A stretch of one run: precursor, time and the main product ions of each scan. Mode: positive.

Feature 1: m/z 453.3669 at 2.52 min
453.372 (100), 436.386 (3), 436.367 (13), 240.154 (9), 239.148 (12), 133.082 (4), 59.062 (14)

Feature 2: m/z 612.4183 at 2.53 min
612.426 (100), 551.372 (4), 532.383 (7), 471.360 (1), 415.246 (6), 383.283 (6), 371.226 (7), 315.181 (6), 287.200 (5), 277.220 (4), 227.128 (3), 177.111 (5), 161.106 (3), 133.084 (1), 117.094 (1)

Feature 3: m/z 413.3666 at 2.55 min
396.316 (6), 340.259 (29), 339.250 (5), 284.195 (27), 283.191 (14), 228.132 (100), 227.128 (90), 166.093 (15), 165.091 (18), 133.084 (7), 122.067 (7), 121.065 (21)

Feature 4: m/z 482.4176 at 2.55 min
465.369 (35), 464.299 (9), 341.304 (96), 100.113 (12), 88.112 (100), 88.078 (27), 83.089 (15)

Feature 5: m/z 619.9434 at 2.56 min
603.412 (100), 576.419 (14), 451.302 (17), 444.334 (41), 427.307 (17), 383.290 (16), 371.234 (20), 345.239 (22), 277.217 (52), 247.204 (17), 239.148 (19), 233.189 (23), 191.111 (15), 177.113 (12), 175.099 (22), 147.078 (19), 133.085 (22), 57.074 (14)

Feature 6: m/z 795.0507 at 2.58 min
786.515 (100), 786.018 (52), 777.552 (52), 767.502 (37), 766.482 (30), 735.278 (47), 679.465 (24), 365.262 (21), 330.715 (33), 277.213 (69), 253.145 (38), 233.191 (38), 211.133 (31), 191.100 (27), 177.110 (44), 133.085 (63), 121.069 (27), 89.061 (35)

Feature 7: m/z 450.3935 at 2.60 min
450.400 (100), 100.111 (42), 83.085 (3)

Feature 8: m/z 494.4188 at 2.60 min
494.422 (100), 100.112 (19)

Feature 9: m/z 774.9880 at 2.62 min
774.999 (100), 768.518 (4), 333.204 (2), 321.236 (2), 133.087 (4), 131.071 (1)

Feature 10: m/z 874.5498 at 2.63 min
856.545 (100), 856.490 (43), 815.427 (51), 802.506 (7), 691.462 (19), 691.438 (45), 184.073 (17)

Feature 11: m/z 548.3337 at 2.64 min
548.330 (100), 531.274 (47), 397.189 (19), 341.307 (30), 133.060 (2), 119.087 (13), 110.060 (4)

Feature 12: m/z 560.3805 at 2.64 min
543.405 (100), 542.407 (20), 473.316 (56), 472.330 (56), 431.297 (36), 431.284 (53), 430.301 (89), 361.220 (73), 360.213 (16), 360.200 (98), 349.302 (16), 277.217 (64), 277.198 (29), 133.083 (10), 121.064 (28), 89.061 (16), 73.035 (7)

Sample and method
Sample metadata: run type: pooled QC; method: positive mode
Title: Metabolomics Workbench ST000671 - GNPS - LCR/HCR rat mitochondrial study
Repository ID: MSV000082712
